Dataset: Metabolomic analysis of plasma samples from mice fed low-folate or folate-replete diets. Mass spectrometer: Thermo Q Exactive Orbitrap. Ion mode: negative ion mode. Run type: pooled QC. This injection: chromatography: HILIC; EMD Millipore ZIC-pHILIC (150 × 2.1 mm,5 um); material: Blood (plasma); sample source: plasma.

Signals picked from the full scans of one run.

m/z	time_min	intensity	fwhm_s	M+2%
262.996	8.45	8.4e4	11	-
260.998	8.45	7.9e4	11	-
104.072	8.45	6.8e4	18	-
308.707	8.45	6.3e4	13	-
157.012	8.45	5.5e4	7	-
268.929	8.45	4.5e4	7	-
197.017	8.45	3.6e4	8	-
215.782	8.47	4.5e5	6	-
257.734	8.47	3.1e5	6	-
256.736	8.47	3.0e5	8	-
211.787	8.47	2.9e5	7	-
246.948	8.47	2.6e5	9	-
259.732	8.47	2.6e5	6	-
304.681	8.47	2.5e5	7	-
278.057	8.47	2.4e5	7	-
127.898	8.47	1.8e5	88	-
306.679	8.47	1.8e5	7	-
302.683	8.47	1.8e5	8	-
217.780	8.47	1.7e5	8	-
261.730	8.47	1.2e5	6	-
255.736	8.47	1.0e5	6	-
308.677	8.47	8.6e4	7	-
258.945	8.47	8.2e4	6	-
293.049	8.47	8.1e4	6	-
303.682	8.47	7.5e4	5	-
300.685	8.47	6.1e4	7	-
90.971	8.47	6.0e4	60	-
260.943	8.47	5.4e4	7	-
346.118	8.47	4.2e4	8	-
224.980	8.47	3.8e4	5	-
222.774	8.47	3.8e4	6	-
349.005	8.47	3.6e4	6	-
255.822	8.49	2.5e5	5	-
214.996	8.49	1.9e5	6	-
114.031	8.49	1.6e5	15	-
182.811	8.49	1.6e5	12	-
140.919	8.49	1.6e5	11	-
142.917	8.49	1.5e5	11	-
887.922	8.49	1.2e5	22	-
238.936	8.49	8.2e4	6	-
807.382	8.49	8.0e4	22	-
236.938	8.49	7.7e4	7	-
216.993	8.49	7.2e4	6	-
739.765	8.49	5.6e4	14	-
194.986	8.49	4.0e4	5	-
339.003	8.49	3.8e4	8	-
220.776	8.51	1.9e5	9	-
173.829	8.51	1.8e5	11	-
192.989	8.51	1.3e5	7	-
807.110	8.51	1.3e5	12	-
344.147	8.51	9.9e4	14	-
888.322	8.51	5.3e4	22	-
238.961	8.53	1.9e5	9	-
236.963	8.53	1.8e5	11	-
193.014	8.53	1.2e5	12	-
292.005	8.53	8.0e4	15	-
290.007	8.53	7.6e4	11	-
265.922	8.53	7.5e4	7	-
224.013	8.53	6.3e4	5	-
246.099	8.53	5.4e4	6	-
195.011	8.53	5.2e4	9	-
290.991	8.53	5.2e4	11	-
310.706	8.53	4.6e4	11	-
263.924	8.53	4.4e4	5	-
330.862	8.55	4.2e5	11	105
142.999	8.55	2.6e5	11	-
182.825	8.55	2.4e5	9	-
99.009	8.55	2.4e5	8	-
239.115	8.55	2.2e5	12	-
217.048	8.55	1.6e5	13	-
232.083	8.55	1.4e5	8	-
208.986	8.55	1.4e5	9	-
228.088	8.55	1.3e5	8	-
180.827	8.55	1.0e5	9	-
184.823	8.55	1.0e5	9	-
253.884	8.55	8.7e4	9	-
374.869	8.55	7.6e4	11	-
255.882	8.55	7.5e4	12	-
376.867	8.55	7.2e4	9	-
288.993	8.55	5.4e4	8	-
334.857	8.55	4.8e4	5	-
408.840	8.55	4.4e4	13	-
273.109	8.55	4.1e4	12	-
138.876	8.57	3.7e5	11	-
136.878	8.57	3.3e5	12	-
138.860	8.57	2.7e5	27	-
201.077	8.57	1.7e5	8	-
203.093	8.57	1.5e5	7	-
140.873	8.57	1.3e5	12	-
111.009	8.57	1.2e5	11	-
226.013	8.57	6.3e4	12	-
358.856	8.57	6.0e4	5	-
219.046	8.57	5.9e4	12	-
256.879	8.57	5.4e4	11	-
154.869	8.57	5.4e4	7	-
112.988	8.57	5.3e4	11	-
338.958	8.57	5.0e4	11	-
891.820	8.57	4.6e4	8	-
96.985	8.57	4.4e4	9	-
204.031	8.57	4.4e4	14	-
210.983	8.57	4.1e4	7	-
145.015	8.57	3.7e4	27	-
268.902	8.59	1.7e5	11	-
270.899	8.59	8.8e4	6	-
152.872	8.59	6.8e4	12	-
213.077	8.59	3.7e4	8	-
258.921	8.61	4.3e5	11	-
311.125	8.61	2.1e5	9	-
276.932	8.61	1.9e5	9	-
311.912	8.61	1.7e5	8	-
329.923	8.61	1.3e5	12	-
257.925	8.61	1.2e5	11	-
262.093	8.61	1.0e5	8	-
212.929	8.61	7.0e4	8	-
361.975	8.61	6.4e4	16	-
842.304	8.61	6.0e4	18	-
285.046	8.61	5.8e4	16	-
174.840	8.61	5.6e4	8	-
275.936	8.61	5.1e4	12	-
990.575	8.61	4.8e4	7	-
277.932	8.61	4.8e4	8	-
199.092	8.61	4.7e4	11	-
648.146	8.61	4.5e4	14	-
396.866	8.61	4.0e4	7	-
260.918	8.61	3.8e4	13	-
359.158	8.61	3.7e4	8	-
209.935	8.63	3.4e5	11	36
336.899	8.63	2.4e5	9	-
152.884	8.63	1.2e5	20	-
150.887	8.63	1.2e5	20	-
259.921	8.63	8.9e4	9	-
159.845	8.63	6.8e4	13	-
161.843	8.63	6.7e4	19	-
335.903	8.63	6.7e4	8	-
175.829	8.63	5.3e4	13	-
336.960	8.63	5.1e4	15	-
891.920	8.63	5.1e4	6	-
247.041	8.63	4.9e4	11	-
440.934	8.63	4.5e4	6	-
145.062	8.63	4.5e4	9	-
303.120	8.63	4.4e4	9	-
230.904	8.63	3.7e4	6	-
164.836	8.65	3.4e5	5	-
78.919	8.65	3.3e5	7	-
198.955	8.65	2.4e5	11	-
201.802	8.65	2.3e5	7	-
287.912	8.65	2.3e5	12	-
194.906	8.65	2.0e5	5	-
233.924	8.65	2.0e5	13	-
362.957	8.65	1.6e5	7	-
234.922	8.65	1.6e5	13	-
135.895	8.65	1.1e5	15	-
193.816	8.65	8.8e4	9	-
203.104	8.65	8.4e4	11	-
158.847	8.65	8.4e4	7	-
270.798	8.65	8.1e4	17	-
330.084	8.65	6.9e4	9	-
363.959	8.65	6.6e4	7	-
269.014	8.65	6.3e4	6	-
990.797	8.65	6.2e4	12	-
420.647	8.65	5.8e4	12	-
417.180	8.65	5.1e4	12	-
238.022	8.65	4.8e4	7	-
438.985	8.67	3.4e5	9	-
549.056	8.67	1.8e5	12	-
364.955	8.67	1.7e5	7	-
71.014	8.67	1.5e5	6	-
364.890	8.67	1.4e5	11	-
396.985	8.67	1.4e5	7	43
310.902	8.67	1.1e5	13	-
464.981	8.67	9.9e4	8	-
292.892	8.67	9.1e4	13	-
437.989	8.67	7.9e4	9	-
366.887	8.67	7.5e4	11	-
289.909	8.67	6.9e4	12	-
320.093	8.67	6.1e4	12	-
447.032	8.67	4.5e4	6	-
420.975	8.67	3.9e4	8	-
792.536	8.69	1.2e5	19	-
387.004	8.69	8.2e4	7	-
548.060	8.69	7.1e4	17	-
171.835	8.69	7.0e4	7	-
210.843	8.69	6.8e4	11	-
172.073	8.69	6.7e4	13	-
323.009	8.69	6.4e4	7	-
995.017	8.69	6.0e4	9	-
463.985	8.69	5.1e4	6	-
252.942	8.69	5.0e4	8	-
370.869	8.69	5.0e4	9	-
470.083	8.71	4.0e5	9	-
285.062	8.71	2.4e5	12	-
146.867	8.71	2.1e5	12	-
144.870	8.71	1.9e5	12	-
189.088	8.71	1.9e5	7	-
134.884	8.71	1.8e5	9	-
265.019	8.71	1.7e5	10	-
223.009	8.71	9.4e4	7	-
323.001	8.71	8.1e4	6	-
346.892	8.71	6.9e4	5	-
469.086	8.71	5.5e4	7	-
